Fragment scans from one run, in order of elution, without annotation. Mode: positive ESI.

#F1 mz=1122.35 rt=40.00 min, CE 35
(766.14, 100)
(990.03, 82)
(364.40, 69)
(885.01, 50)
(889.93, 42)
(1122.03, 36)
(790.21, 28)
(991.27, 26)
(513.42, 14)

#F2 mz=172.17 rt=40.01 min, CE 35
(153.66, 100)
(130.98, 93)
(140.00, 28)
(155.01, 17)
(137.00, 16)
(115.00, 14)
(154.38, 11)
(126.91, 9)

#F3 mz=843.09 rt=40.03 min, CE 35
(815.91, 100)
(762.68, 7)

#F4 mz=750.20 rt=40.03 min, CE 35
(723.25, 100)
(732.06, 23)
(423.26, 21)
(541.30, 17)

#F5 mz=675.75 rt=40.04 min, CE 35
(557.10, 100)
(222.52, 100)
(579.44, 84)
(499.13, 29)
(632.76, 26)

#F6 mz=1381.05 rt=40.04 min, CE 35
(1122.15, 100)
(1090.26, 53)

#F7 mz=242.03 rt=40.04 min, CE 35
(200.98, 100)
(224.33, 32)
(136.20, 15)
(233.20, 11)
(111.13, 11)
(183.09, 7)
(205.34, 5)
(197.89, 3)
(218.63, 3)

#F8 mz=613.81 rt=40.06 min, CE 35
(589.99, 100)
(573.15, 67)
(613.87, 52)
(373.55, 44)
(569.00, 34)
(498.48, 24)
(415.26, 21)
(598.73, 17)
(567.81, 16)

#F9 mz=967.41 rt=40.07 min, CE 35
(948.24, 100)

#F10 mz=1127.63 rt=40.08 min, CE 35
(973.44, 100)
(994.36, 93)
(910.21, 87)
(1109.60, 35)

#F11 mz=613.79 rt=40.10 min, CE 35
(397.16, 100)
(509.48, 63)
(455.25, 50)
(613.80, 50)
(432.83, 39)

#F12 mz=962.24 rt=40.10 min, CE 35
(304.81, 100)
(733.66, 96)
(604.61, 87)
(920.89, 49)
(957.18, 41)
(646.22, 18)
(481.09, 18)

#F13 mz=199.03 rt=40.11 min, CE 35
(157.95, 100)
(181.09, 45)
(96.89, 33)
(141.25, 28)
(83.10, 28)
(156.59, 24)
(98.05, 21)
(128.16, 19)
(86.03, 15)
(107.02, 13)
(155.26, 12)
(121.09, 12)
(170.98, 9)
(179.92, 8)
(81.09, 8)
(109.09, 8)
(100.18, 8)
(184.33, 8)
(116.12, 7)
(111.21, 7)
(163.25, 7)
(161.08, 6)
(152.92, 6)
(95.12, 6)
(84.03, 4)

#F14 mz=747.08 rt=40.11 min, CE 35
(710.44, 100)

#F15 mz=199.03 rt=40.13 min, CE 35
(158.00, 100)
(181.19, 51)
(121.01, 41)
(97.12, 30)
(83.97, 27)
(83.04, 25)
(163.09, 23)
(100.07, 21)
(111.09, 20)
(135.00, 19)
(107.35, 19)
(92.86, 16)
(127.94, 15)
(81.03, 15)
(139.97, 15)
(86.03, 14)
(152.97, 14)
(125.15, 14)
(138.98, 14)
(95.06, 9)
(156.58, 9)
(116.08, 8)
(141.95, 8)
(109.15, 7)
(78.93, 6)
(66.91, 6)
(136.24, 6)
(77.12, 6)

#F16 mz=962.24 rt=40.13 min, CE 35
(950.18, 100)
(944.12, 69)

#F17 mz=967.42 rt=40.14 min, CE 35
(598.62, 100)
(429.93, 56)

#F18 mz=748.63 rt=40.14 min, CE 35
(712.23, 100)

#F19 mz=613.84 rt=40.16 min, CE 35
(569.64, 100)
(584.04, 50)

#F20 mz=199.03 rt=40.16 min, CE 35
(157.94, 100)
(181.12, 52)
(121.01, 46)
(80.96, 29)
(114.04, 29)
(96.76, 28)
(163.23, 25)
(134.74, 22)
(93.01, 20)
(106.89, 19)
(183.86, 18)
(95.03, 18)
(111.23, 17)
(98.09, 17)
(85.90, 17)
(101.08, 12)
(82.94, 12)
(93.79, 11)
(107.93, 11)
(99.75, 11)
(125.08, 9)
(66.88, 8)
(69.07, 8)
(67.95, 8)
(180.24, 7)
(127.75, 6)
(142.36, 6)
(151.16, 6)

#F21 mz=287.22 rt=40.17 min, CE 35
(252.41, 100)
(269.14, 73)
(243.18, 33)
(240.95, 25)

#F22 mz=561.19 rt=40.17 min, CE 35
(522.51, 100)
(318.88, 76)
(542.75, 47)
(419.07, 36)
(287.39, 29)

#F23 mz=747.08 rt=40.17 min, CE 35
(509.62, 100)
(729.01, 76)
(729.83, 35)
(641.00, 23)

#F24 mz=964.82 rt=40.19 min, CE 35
(510.94, 100)

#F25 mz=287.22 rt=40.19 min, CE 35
(268.93, 100)
(259.24, 53)
(189.04, 30)
(245.99, 23)
(111.46, 18)
(225.00, 15)
(227.57, 14)
(175.05, 9)

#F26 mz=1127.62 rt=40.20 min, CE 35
(1109.04, 100)
(1087.78, 54)
(1053.46, 51)

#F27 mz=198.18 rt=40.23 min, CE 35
(95.14, 100)
(180.17, 99)
(107.00, 77)
(83.01, 73)
(128.10, 72)
(68.94, 69)
(156.91, 65)
(96.35, 50)
(110.87, 48)
(80.93, 41)
(163.21, 37)
(135.01, 35)
(92.89, 33)
(96.99, 28)
(86.09, 27)
(122.97, 27)
(84.97, 22)
(79.01, 21)
(177.56, 21)
(71.97, 21)
(142.14, 18)
(114.13, 18)
(104.73, 17)
(124.98, 15)
(120.17, 15)
(152.00, 15)
(161.07, 13)
(169.94, 11)

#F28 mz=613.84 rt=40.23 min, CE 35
(604.43, 100)
(393.34, 46)
(509.45, 34)
(223.18, 24)
(309.04, 21)
(424.10, 16)
(568.26, 16)
(522.79, 12)

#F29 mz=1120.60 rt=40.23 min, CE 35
(899.49, 100)
(990.00, 97)
(778.29, 68)
(310.13, 29)
(790.29, 27)

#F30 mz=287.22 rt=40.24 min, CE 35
(269.21, 100)
(199.15, 58)
(245.87, 55)
(245.15, 39)
(161.13, 29)
(217.43, 25)
(191.31, 21)
(241.04, 17)
(168.84, 15)
(198.27, 12)
(141.21, 7)
(240.10, 7)

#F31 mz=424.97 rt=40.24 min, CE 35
(406.98, 100)
(384.14, 56)
(203.31, 44)
(388.92, 42)
(335.18, 30)
(346.47, 26)
(368.25, 25)
(365.55, 25)
(149.00, 24)
(407.89, 23)
(319.27, 19)
(379.22, 18)
(230.85, 16)
(401.21, 16)
(354.21, 13)
(329.51, 12)
(251.21, 11)
(382.04, 10)
(393.24, 10)
(199.04, 8)
(342.88, 8)
(237.42, 6)
(367.32, 5)

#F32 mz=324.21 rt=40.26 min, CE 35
(268.19, 100)
(212.00, 3)
(279.09, 1)

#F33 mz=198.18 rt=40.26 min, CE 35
(156.17, 100)
(96.92, 57)
(125.10, 55)
(135.18, 44)
(114.20, 44)
(100.04, 38)
(82.89, 38)
(102.23, 37)
(111.05, 35)
(81.11, 28)
(156.97, 19)
(84.86, 17)
(70.76, 16)
(93.09, 14)
(107.26, 13)
(180.16, 12)
(72.14, 6)
(123.64, 6)
(76.73, 5)
(153.87, 5)

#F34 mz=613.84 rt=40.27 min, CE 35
(597.23, 100)
(338.91, 52)

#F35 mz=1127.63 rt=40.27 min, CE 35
(1088.95, 100)

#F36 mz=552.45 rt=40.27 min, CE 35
(371.08, 100)
(534.18, 32)
(525.15, 19)
(251.90, 16)

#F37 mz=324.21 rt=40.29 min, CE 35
(268.17, 100)
(212.15, 3)

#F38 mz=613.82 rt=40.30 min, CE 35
(590.76, 100)
(250.13, 28)
(500.97, 24)
(597.08, 17)
(566.91, 15)
(596.15, 15)
(567.72, 15)

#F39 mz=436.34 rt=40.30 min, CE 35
(391.16, 100)
(408.15, 7)
(426.92, 7)
(418.89, 5)
(213.21, 4)
(206.21, 3)
(325.05, 3)
(337.22, 3)
(214.08, 3)
(278.64, 2)
(227.30, 2)
(374.03, 2)
(376.84, 2)
(386.94, 2)
(247.54, 2)
(399.91, 1)
(412.46, 1)
(274.02, 1)

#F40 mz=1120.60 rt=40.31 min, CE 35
(839.73, 100)
(614.59, 69)
(990.03, 42)
(954.72, 24)
(694.28, 21)
(506.08, 12)

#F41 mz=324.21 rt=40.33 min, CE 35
(268.14, 100)
(212.22, 2)

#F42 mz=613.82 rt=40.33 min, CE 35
(556.42, 100)
(494.76, 94)
(578.80, 85)
(613.73, 81)
(414.98, 50)
(555.31, 46)
(574.41, 35)
(596.10, 35)
(462.84, 23)
(595.16, 20)

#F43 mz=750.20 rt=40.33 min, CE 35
(678.98, 100)
(708.78, 76)
(713.79, 45)
(731.87, 29)
(719.55, 26)

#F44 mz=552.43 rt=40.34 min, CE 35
(505.99, 100)
(278.82, 88)
(517.28, 75)
(255.12, 71)
(494.25, 66)
(473.20, 49)
(328.14, 40)
(484.88, 35)
(533.28, 28)

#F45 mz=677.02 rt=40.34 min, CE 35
(630.32, 100)
(612.65, 95)
(567.45, 25)

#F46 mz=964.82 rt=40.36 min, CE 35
(944.16, 100)
(956.06, 59)
(936.51, 42)

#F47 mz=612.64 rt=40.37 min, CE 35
(577.47, 100)
(565.67, 34)
(251.20, 23)
(530.85, 14)

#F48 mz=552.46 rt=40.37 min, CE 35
(144.29, 100)
(535.58, 71)
(443.21, 48)
(433.98, 34)

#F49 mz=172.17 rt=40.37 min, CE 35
(130.94, 100)
(154.20, 89)
(148.48, 18)
(155.03, 14)
(127.03, 8)
(143.94, 8)
(151.69, 5)

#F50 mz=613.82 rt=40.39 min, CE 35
(596.23, 100)
(595.13, 24)
(554.09, 22)
(307.47, 21)
(513.94, 17)
(448.52, 14)
(590.66, 10)
(282.90, 9)
(510.03, 7)
(455.20, 6)

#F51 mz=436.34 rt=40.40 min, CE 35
(391.07, 100)
(289.23, 9)
(436.07, 6)
(373.29, 6)
(260.84, 4)
(369.01, 4)
(395.11, 4)
(257.14, 3)
(355.12, 2)

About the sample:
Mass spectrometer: LTQ-FT (Thermo Fisher Scientific)
Run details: a blank or control run
Study: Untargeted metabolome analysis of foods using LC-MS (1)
